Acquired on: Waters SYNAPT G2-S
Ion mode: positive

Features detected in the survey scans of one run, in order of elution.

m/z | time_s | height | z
261.144 | 258 | 4.5e2 | -
206.102 | 260 | 1.9e3 | 1
210.043 | 260 | 1.5e3 | -
192.032 | 260 | 1.4e3 | -
138.022 | 260 | 1.1e3 | -
181.133 | 260 | 1.0e3 | -
240.159 | 260 | 8.3e2 | -
187.075 | 260 | 8.3e2 | -
154.049 | 260 | 8.1e2 | -
156.033 | 260 | 8.1e2 | -
447.091 | 260 | 7.3e2 | 1
228.052 | 260 | 6.7e2 | -
183.043 | 260 | 6.7e2 | -
781.104 | 260 | 6.6e2 | -
531.074 | 260 | 6.6e2 | -
199.107 | 260 | 6.5e2 | -
124.076 | 260 | 6.2e2 | -
153.139 | 260 | 6.1e2 | -
224.112 | 260 | 6.1e2 | -
562.117 | 260 | 5.8e2 | -
281.047 | 260 | 5.3e2 | -
307.032 | 260 | 5.0e2 | -
158.081 | 260 | 4.9e2 | -
157.097 | 260 | 4.9e2 | -
505.057 | 260 | 4.8e2 | -
315.065 | 260 | 4.7e2 | -
116.107 | 261 | 2.2e3 | -
209.128 | 261 | 1.5e3 | -
626.580 | 261 | 1.4e3 | 1
165.102 | 261 | 1.1e3 | -
188.092 | 261 | 9.5e2 | -
310.128 | 261 | 8.0e2 | -
523.046 | 261 | 5.8e2 | -
758.225 | 261 | 5.6e2 | -
273.019 | 261 | 4.8e2 | -
227.139 | 261 | 4.6e2 | -
281.049 | 261 | 4.4e2 | -
183.113 | 262 | 2.2e3 | -
179.005 | 262 | 1.7e3 | -
759.607 | 262 | 1.4e3 | 2
822.112 | 262 | 7.2e2 | 1
762.083 | 262 | 6.9e2 | 1
563.572 | 262 | 6.7e2 | 1
180.102 | 262 | 5.0e2 | -
770.068 | 262 | 4.6e2 | -
611.183 | 262 | 4.6e2 | -
204.149 | 263 | 1.7e3 | -
754.091 | 263 | 1.1e3 | 1
824.591 | 263 | 7.2e2 | 1
774.074 | 263 | 7.2e2 | -
699.574 | 263 | 6.0e2 | -
164.094 | 263 | 4.9e2 | -
630.069 | 263 | 4.9e2 | -
100.076 | 264 | 1.3e3 | -
398.032 | 264 | 8.4e2 | -
170.063 | 264 | 7.6e2 | -
433.111 | 264 | 7.1e2 | 1
558.127 | 264 | 6.9e2 | 1
128.106 | 264 | 5.9e2 | -
225.124 | 264 | 5.0e2 | -
332.133 | 265 | 1.8e3 | 1
218.138 | 265 | 1.2e3 | -
159.113 | 267 | 1.2e3 | -
110.060 | 267 | 6.2e2 | -
772.237 | 268 | 5.9e2 | -
268.300 | 268 | 5.5e2 | -
168.149 | 269 | 1.4e3 | -
155.082 | 269 | 6.0e2 | -
164.071 | 269 | 5.7e2 | -
279.093 | 269 | 4.4e2 | -
114.091 | 270 | 2.1e3 | -
459.475 | 270 | 5.2e2 | -
511.053 | 270 | 4.7e2 | -
210.112 | 271 | 7.2e2 | -
832.238 | 271 | 6.3e2 | 1
254.149 | 271 | 5.9e2 | -
211.143 | 271 | 4.5e2 | -
268.165 | 271 | 4.5e2 | -
304.300 | 272 | 2.3e3 | 1
684.201 | 272 | 1.3e3 | -
206.117 | 272 | 1.2e3 | -
758.217 | 272 | 8.8e2 | 1
128.043 | 272 | 8.2e2 | -
206.102 | 272 | 5.8e2 | -
284.331 | 273 | 6.3e2 | 1
305.186 | 273 | 4.6e2 | -
550.627 | 275 | 6.2e2 | 1
215.117 | 275 | 5.1e2 | -
303.071 | 276 | 2.2e3 | 1
325.053 | 276 | 2.0e3 | -
458.471 | 276 | 1.5e3 | -
319.201 | 276 | 1.2e3 | -
239.139 | 276 | 1.1e3 | -
240.268 | 276 | 9.2e2 | 1
340.102 | 276 | 9.0e2 | -
136.039 | 276 | 7.7e2 | -
326.086 | 276 | 6.7e2 | -
760.220 | 276 | 6.3e2 | -
187.123 | 276 | 5.9e2 | -
166.084 | 276 | 5.2e2 | -
174.112 | 277 | 2.0e3 | -
514.533 | 277 | 1.7e3 | 1
160.037 | 277 | 1.3e3 | -
133.032 | 277 | 1.3e3 | -
133.076 | 277 | 1.3e3 | -
212.103 | 277 | 1.1e3 | -
141.066 | 277 | 9.2e2 | -
241.155 | 277 | 8.8e2 | -
120.044 | 277 | 8.7e2 | -
116.047 | 277 | 8.7e2 | -
149.021 | 277 | 7.4e2 | -
686.200 | 277 | 5.7e2 | -
124.112 | 277 | 5.5e2 | -
363.008 | 278 | 7.2e2 | -
237.160 | 278 | 4.4e2 | -
341.026 | 279 | 2.3e3 | 1
780.151 | 279 | 8.9e2 | -
779.148 | 279 | 8.8e2 | -
781.148 | 279 | 7.2e2 | -
707.130 | 279 | 6.1e2 | -
366.901 | 279 | 5.8e2 | -
427.136 | 279 | 4.5e2 | -
364.904 | 280 | 1.8e3 | -
198.053 | 280 | 1.6e3 | 1
444.162 | 280 | 6.1e2 | -
164.995 | 280 | 5.8e2 | -
388.940 | 280 | 5.7e2 | -
203.931 | 281 | 2.0e3 | -
323.947 | 281 | 1.6e3 | -
756.811 | 281 | 8.9e2 | -
519.900 | 281 | 8.3e2 | -
597.869 | 281 | 5.8e2 | -
212.956 | 281 | 4.7e2 | -
658.834 | 281 | 4.7e2 | -
758.807 | 281 | 4.5e2 | -
617.876 | 282 | 2.2e3 | 1
421.924 | 282 | 1.8e3 | -
392.906 | 282 | 1.2e3 | -
610.850 | 282 | 9.6e2 | -
296.030 | 282 | 8.5e2 | -
666.760 | 282 | 8.2e2 | 1
512.873 | 282 | 8.1e2 | -
813.834 | 282 | 7.3e2 | -
316.921 | 282 | 7.2e2 | -
178.874 | 282 | 6.3e2 | -
423.922 | 282 | 5.8e2 | -
414.896 | 282 | 5.7e2 | -
806.807 | 282 | 5.5e2 | -
702.838 | 282 | 5.2e2 | -
772.892 | 282 | 5.1e2 | -
800.730 | 282 | 4.5e2 | -
789.794 | 283 | 1.3e3 | -
695.815 | 283 | 1.3e3 | -
399.885 | 283 | 1.2e3 | -
504.802 | 283 | 5.7e2 | -
568.781 | 283 | 5.6e2 | -
372.828 | 283 | 4.8e2 | -
497.862 | 284 | 1.3e3 | -
764.736 | 284 | 8.1e2 | 1
597.840 | 284 | 6.3e2 | -
574.937 | 284 | 5.4e2 | -
662.790 | 284 | 5.2e2 | -
791.792 | 285 | 9.4e2 | -
798.728 | 285 | 6.2e2 | -
596.843 | 285 | 4.4e2 | -
668.759 | 287 | 5.7e2 | -
612.809 | 289 | 6.6e2 | -
483.122 | 289 | 4.5e2 | -
288.014 | 290 | 7.7e2 | -
238.914 | 292 | 2.2e3 | -
482.119 | 292 | 1.5e3 | -
346.879 | 292 | 8.3e2 | -
140.937 | 293 | 6.4e2 | -
296.030 | 293 | 4.7e2 | -
791.795 | 295 | 7.0e2 | -
770.890 | 296 | 1.2e3 | -
694.821 | 296 | 6.8e2 | -
784.812 | 296 | 5.3e2 | -
568.784 | 296 | 5.1e2 | -
301.908 | 297 | 1.8e3 | -
756.814 | 297 | 1.7e3 | -
307.045 | 297 | 5.1e2 | -
521.089 | 297 | 4.7e2 | -
483.135 | 297 | 4.5e2 | -
341.027 | 299 | 2.3e3 | 1
392.906 | 299 | 1.8e3 | -
560.856 | 299 | 1.0e3 | -
216.979 | 299 | 8.9e2 | -
462.880 | 299 | 8.6e2 | -
303.071 | 299 | 8.0e2 | -
294.929 | 299 | 7.9e2 | -
179.983 | 299 | 6.6e2 | -
164.995 | 299 | 6.6e2 | -
562.854 | 299 | 5.9e2 | -
174.112 | 299 | 5.0e2 | -
363.007 | 299 | 5.0e2 | -
363.070 | 299 | 4.8e2 | -
218.943 | 299 | 4.4e2 | -
212.069 | 300 | 1.1e3 | -
514.534 | 300 | 1.0e3 | -
